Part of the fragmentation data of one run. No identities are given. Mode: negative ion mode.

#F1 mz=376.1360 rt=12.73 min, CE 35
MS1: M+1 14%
127.9734 25
145.9909 14
184.9679 10
229.1235 35
239.1800 12
247.1637 27
296.1357 3
314.2122 16
340.3043 3
358.1649 100

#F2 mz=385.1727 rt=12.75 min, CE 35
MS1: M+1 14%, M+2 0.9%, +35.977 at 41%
127.9387 10
239.0822 12
367.2401 100

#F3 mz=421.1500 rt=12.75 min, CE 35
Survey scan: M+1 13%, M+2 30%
240.9901 8
258.9291 6
293.1021 5
359.0522 13
361.0925 40
363.1100 11
376.1993 5
377.1440 7
385.2643 100
403.1300 32

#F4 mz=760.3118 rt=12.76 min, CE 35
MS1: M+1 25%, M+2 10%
512.2895 5
551.3869 3
569.3188 26
587.4355 12
595.3511 4
613.3599 23
631.3358 57
698.5070 12
716.4264 18
742.3433 100

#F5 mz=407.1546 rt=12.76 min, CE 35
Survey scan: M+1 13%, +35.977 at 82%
128.0152 5
238.1476 12
239.1906 10
256.2581 3
261.1399 21
278.1283 14
306.2036 4
345.1873 4
363.3061 7
389.2126 100

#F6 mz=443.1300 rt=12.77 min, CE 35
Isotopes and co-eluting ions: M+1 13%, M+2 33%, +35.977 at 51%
215.1123 10
323.0715 6
324.6922 3
326.6824 3
328.3966 9
385.2166 8
398.2513 3
407.2541 100
424.3537 3
425.1724 5

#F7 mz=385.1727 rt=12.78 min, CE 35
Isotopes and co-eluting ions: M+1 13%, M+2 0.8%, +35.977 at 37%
128.0705 10
239.0916 9
367.2379 100

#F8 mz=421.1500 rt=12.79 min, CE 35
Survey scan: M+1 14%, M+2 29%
241.0096 6
259.0345 7
292.8619 6
301.0602 5
361.1673 41
362.9939 15
376.8158 14
385.2614 100
402.2110 11
403.1569 24

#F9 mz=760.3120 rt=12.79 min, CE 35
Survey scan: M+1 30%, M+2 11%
512.3424 4
551.4305 2
569.3866 28
587.4688 15
595.3400 3
613.3376 17
631.3560 52
698.3684 15
716.4619 19
742.3530 100

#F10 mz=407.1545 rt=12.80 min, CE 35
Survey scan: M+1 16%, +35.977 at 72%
127.9255 5
238.1487 13
239.1695 13
256.1180 3
261.1474 19
278.1592 18
306.2015 4
345.2206 6
363.2754 6
389.1691 100

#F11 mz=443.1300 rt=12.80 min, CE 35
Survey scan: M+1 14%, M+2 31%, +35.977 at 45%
215.0634 6
216.1478 3
323.1343 4
328.3269 10
345.1785 3
385.1225 8
398.1783 3
407.2180 100
424.2037 2
425.1421 6

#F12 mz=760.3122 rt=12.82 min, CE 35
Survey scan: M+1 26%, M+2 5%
512.4211 4
530.4335 3
551.3749 3
569.3358 28
587.4011 16
613.3582 22
631.3448 55
698.3738 12
716.3820 20
742.3820 100

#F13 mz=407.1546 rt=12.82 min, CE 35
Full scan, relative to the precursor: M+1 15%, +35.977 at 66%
127.9631 6
217.0137 3
238.1548 12
239.1433 13
261.1879 19
278.2278 17
306.2516 3
345.3081 5
363.3053 9
389.2101 100

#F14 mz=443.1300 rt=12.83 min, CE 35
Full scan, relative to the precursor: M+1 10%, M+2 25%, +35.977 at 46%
215.0842 5
322.9338 3
326.6557 3
328.2318 5
344.1250 3
345.1964 3
385.1913 4
398.1606 3
407.2563 100
425.2155 6

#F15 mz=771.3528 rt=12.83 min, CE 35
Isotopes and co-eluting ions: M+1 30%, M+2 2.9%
341.1526 4
367.2588 27
385.2640 100
451.3110 6
655.6150 5
665.0974 8
732.9208 8
734.7759 14
735.3795 17
753.2992 12

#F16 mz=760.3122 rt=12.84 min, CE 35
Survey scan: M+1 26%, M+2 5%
569.3503 24
570.3925 11
587.4288 14
613.4007 20
631.3718 57
632.4167 25
698.3980 12
716.4103 20
742.3761 100
743.3976 60

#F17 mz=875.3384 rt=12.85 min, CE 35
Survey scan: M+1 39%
569.3833 10
631.4835 7
741.5569 7
742.3961 29
759.5482 10
760.3997 63
813.3981 6
831.4894 3
839.3789 10
857.3837 100

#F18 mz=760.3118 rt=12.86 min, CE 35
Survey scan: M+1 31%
569.3324 22
570.3104 18
613.3483 17
614.3546 21
631.3571 59
632.3530 48
716.4019 19
717.4641 20
742.3350 95
743.3762 100

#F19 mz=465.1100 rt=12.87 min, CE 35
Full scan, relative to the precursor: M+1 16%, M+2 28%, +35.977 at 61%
407.2485 19
429.2541 100
447.1857 4

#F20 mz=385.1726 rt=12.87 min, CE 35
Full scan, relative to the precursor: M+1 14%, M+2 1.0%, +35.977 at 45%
128.0212 10
129.0506 4
239.1158 9
240.0748 6
367.2111 58
368.1977 100

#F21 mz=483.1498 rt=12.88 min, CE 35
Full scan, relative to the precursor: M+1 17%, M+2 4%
242.1597 19
385.2946 100
407.2377 4
445.1411 2
446.9104 3
465.1642 2

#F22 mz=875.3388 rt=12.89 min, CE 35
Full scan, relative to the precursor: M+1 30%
569.2697 9
613.3665 5
631.4422 8
716.4811 4
741.5102 7
742.4074 30
759.6166 9
760.3987 59
839.3647 9
857.3661 100

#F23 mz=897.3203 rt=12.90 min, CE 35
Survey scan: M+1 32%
653.3891 11
719.3693 10
720.4522 12
738.4193 16
764.3992 14
781.4277 30
782.4103 73
835.3620 45
853.3500 49
879.3600 100

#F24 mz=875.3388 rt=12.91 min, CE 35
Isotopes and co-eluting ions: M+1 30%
569.3409 8
631.3687 7
742.4259 29
743.3899 9
759.5621 9
760.4327 64
761.4199 17
839.3868 10
857.4011 100
858.3591 33

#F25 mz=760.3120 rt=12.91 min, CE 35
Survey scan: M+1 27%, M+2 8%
569.3476 19
570.3481 26
613.3558 21
614.4374 20
631.3366 58
632.3708 52
716.4081 20
717.4360 24
742.3555 93
743.3438 100

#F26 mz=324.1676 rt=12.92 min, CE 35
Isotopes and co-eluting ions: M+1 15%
136.1167 4
137.0856 4
153.9843 100
169.0999 15
188.1768 12
232.1495 19
280.2521 17
288.1300 6
289.0881 4
306.0609 8

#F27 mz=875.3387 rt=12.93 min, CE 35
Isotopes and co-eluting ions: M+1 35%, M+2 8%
569.3363 9
613.3714 4
631.4771 8
741.4080 6
742.4023 31
759.5668 10
760.4861 61
813.4779 5
839.3611 10
857.3790 100

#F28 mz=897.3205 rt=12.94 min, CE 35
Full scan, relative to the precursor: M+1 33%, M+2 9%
719.4337 11
720.4480 12
738.4239 17
764.3314 13
781.4522 31
782.3829 68
835.4460 39
853.3632 50
861.4588 10
879.4042 100

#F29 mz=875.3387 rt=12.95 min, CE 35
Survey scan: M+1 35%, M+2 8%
569.3730 8
631.3731 7
742.4465 28
743.5449 10
759.5549 8
760.4379 69
761.4664 20
839.3642 10
857.4167 100
858.4734 34

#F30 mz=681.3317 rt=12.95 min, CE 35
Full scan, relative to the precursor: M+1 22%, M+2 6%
517.4214 2
534.4670 22
628.4570 2
639.4901 4
645.4263 15
646.4843 3
663.3814 100
664.4745 3

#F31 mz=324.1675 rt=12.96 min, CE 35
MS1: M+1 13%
136.9640 3
153.9604 100
169.0059 16
188.1202 9
232.1230 15
249.1472 4
280.2085 14
288.2201 7
289.2461 3
306.2744 7

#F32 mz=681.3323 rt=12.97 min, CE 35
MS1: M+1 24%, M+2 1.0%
534.4017 21
621.3730 2
639.4699 4
645.3317 16
646.5005 4
663.4180 100
664.4122 4

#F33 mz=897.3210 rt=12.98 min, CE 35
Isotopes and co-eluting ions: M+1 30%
719.3442 9
720.3288 13
737.3472 9
738.3606 20
764.4641 13
781.4062 31
782.3659 74
835.3291 41
853.3780 53
879.3640 100

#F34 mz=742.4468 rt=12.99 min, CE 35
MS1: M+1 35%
371.3508 3
386.3521 3
465.3781 4
515.4250 5
595.4135 3
596.4172 5
613.5413 100
698.5668 2
724.4100 4
725.5743 8

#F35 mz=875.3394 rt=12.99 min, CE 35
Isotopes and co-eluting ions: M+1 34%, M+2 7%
569.2960 8
631.3893 9
742.4011 30
743.3972 12
759.5828 10
760.4191 64
761.3998 22
839.3787 8
857.4193 100
858.3862 43

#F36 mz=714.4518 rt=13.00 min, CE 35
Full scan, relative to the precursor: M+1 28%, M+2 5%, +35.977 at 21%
367.3568 5
385.3752 19
538.3716 9
550.4460 4
666.5272 10
670.0132 5
670.6267 19
678.2351 6
684.5346 100
696.4821 15

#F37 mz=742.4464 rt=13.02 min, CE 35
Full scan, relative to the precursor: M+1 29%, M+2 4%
371.3453 4
386.4047 3
465.4290 5
466.4868 2
515.4951 5
595.3633 4
596.4373 4
613.4780 100
724.4737 3
725.4876 6

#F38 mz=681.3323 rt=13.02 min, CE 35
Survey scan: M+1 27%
534.4003 22
621.4820 2
639.3943 5
645.3655 22
646.4852 3
663.3895 100
664.5433 3

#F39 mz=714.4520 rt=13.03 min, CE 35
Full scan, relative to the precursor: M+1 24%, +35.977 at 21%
367.2980 3
385.3565 17
538.5052 11
550.5140 4
640.5453 3
666.5020 11
670.4705 26
678.0558 5
684.4909 100
696.4538 17

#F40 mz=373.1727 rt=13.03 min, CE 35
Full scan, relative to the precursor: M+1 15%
145.0711 3
227.1707 2
238.1704 2
315.2381 7
337.2661 4
355.2283 100

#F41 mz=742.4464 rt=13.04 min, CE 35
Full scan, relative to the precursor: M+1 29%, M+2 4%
371.3006 5
465.4528 4
466.4971 6
515.4354 6
596.3862 6
612.8972 6
613.5584 78
614.4802 100
725.4843 15
726.3754 8

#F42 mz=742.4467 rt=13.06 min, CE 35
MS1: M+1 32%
371.3580 4
386.3563 3
465.3735 3
515.4048 3
595.4340 5
596.5226 3
613.4232 100
698.5872 3
724.4911 3
725.4373 8

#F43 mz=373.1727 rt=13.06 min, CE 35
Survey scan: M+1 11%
145.1077 4
227.1770 4
238.0909 3
315.2006 8
337.2328 4
355.2201 100

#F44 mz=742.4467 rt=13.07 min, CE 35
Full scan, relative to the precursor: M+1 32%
515.4478 4
516.4182 4
595.3091 3
596.3700 4
613.4968 68
614.5521 100
698.7692 5
706.9651 6
725.3900 9
726.4541 12

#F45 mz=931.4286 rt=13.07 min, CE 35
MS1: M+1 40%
620.4874 4
757.5129 34
827.5532 10
851.4839 100
869.4920 3
895.2607 7
913.3661 42

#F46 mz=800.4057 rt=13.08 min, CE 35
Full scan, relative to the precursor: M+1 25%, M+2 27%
554.4216 42
572.4355 36
573.4771 15
720.3227 21
763.3783 15
763.9839 15
764.5964 35
769.4649 21
781.4548 100
782.4486 65

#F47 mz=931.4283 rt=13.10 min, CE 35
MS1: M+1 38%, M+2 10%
620.5714 5
757.5779 37
827.6837 7
833.5366 3
851.4899 100
869.4659 4
895.4909 4
913.4359 39

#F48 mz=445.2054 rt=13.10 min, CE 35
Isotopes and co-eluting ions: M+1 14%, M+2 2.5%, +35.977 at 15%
300.1754 22
312.3169 7
330.1888 100
347.1133 8
371.1010 3
401.0443 7
407.2075 6
409.3946 12
415.2798 5
427.2130 37

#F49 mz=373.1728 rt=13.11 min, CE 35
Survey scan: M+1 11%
145.0425 3
315.1775 7
337.2312 6
355.2040 100

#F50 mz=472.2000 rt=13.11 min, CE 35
326.2399 3
392.2905 2
410.2992 5
414.2393 43
428.2546 12
436.2486 18
454.2144 100

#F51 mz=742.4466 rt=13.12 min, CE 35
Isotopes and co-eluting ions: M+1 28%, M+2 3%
465.4199 6
466.4495 6
553.4438 6
596.5535 8
613.4779 83
614.5046 97
698.7041 45
699.5950 100
707.1099 16
725.5057 12

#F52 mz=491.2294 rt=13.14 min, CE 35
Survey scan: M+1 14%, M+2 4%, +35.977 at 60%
204.9205 2
249.1453 3
298.1973 5
430.3675 5
447.2819 100
474.2974 3

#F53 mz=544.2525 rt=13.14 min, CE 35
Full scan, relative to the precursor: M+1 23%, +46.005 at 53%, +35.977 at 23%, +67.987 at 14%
153.9989 95
203.0705 37
247.0867 41
261.2295 87
264.1035 86
265.2514 45
389.2195 67
482.4226 58
500.3589 100
526.3931 52

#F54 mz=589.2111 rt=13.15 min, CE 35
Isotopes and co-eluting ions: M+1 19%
224.0585 11
239.0811 17
257.1747 30
386.2424 37
460.2527 100
474.3785 17
491.2784 56
553.1239 18
571.2618 63
572.2556 56

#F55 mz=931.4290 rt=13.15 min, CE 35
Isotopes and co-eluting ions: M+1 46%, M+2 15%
620.5053 3
757.4855 39
827.5317 8
851.5200 100
869.4291 2
895.3719 5
913.3941 35

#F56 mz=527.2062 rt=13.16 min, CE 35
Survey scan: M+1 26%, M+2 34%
380.2744 4
382.0948 3
398.1933 25
465.3195 4
467.1997 5
469.3398 8
483.2923 7
489.1114 5
491.2767 100
509.2146 14

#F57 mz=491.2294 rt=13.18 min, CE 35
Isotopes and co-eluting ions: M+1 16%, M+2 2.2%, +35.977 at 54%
205.1225 2
249.1847 3
298.2753 4
430.2962 4
447.3539 100
474.3089 4

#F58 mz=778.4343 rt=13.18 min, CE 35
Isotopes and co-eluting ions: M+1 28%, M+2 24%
322.2310 17
455.3806 33
560.7182 15
575.3858 14
696.3695 13
720.5519 61
734.3441 14
742.3597 100
760.3891 51
761.1921 13

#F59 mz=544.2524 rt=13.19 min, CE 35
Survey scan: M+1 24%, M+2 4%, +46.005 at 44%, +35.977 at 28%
154.1007 72
203.0278 40
247.1070 49
261.1878 61
264.1088 81
265.2161 42
389.2166 44
500.2561 100
508.1237 35
526.2607 52

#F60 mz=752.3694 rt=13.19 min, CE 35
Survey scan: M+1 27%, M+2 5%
517.3594 14
534.3691 100
552.4648 8
621.3922 15
710.4219 30
716.3683 18
717.5063 16
733.8692 8
734.4715 70
735.5523 21

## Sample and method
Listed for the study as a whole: food metagenome, blank sample
Mass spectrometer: LTQ-FT (Thermo Fisher Scientific)
Run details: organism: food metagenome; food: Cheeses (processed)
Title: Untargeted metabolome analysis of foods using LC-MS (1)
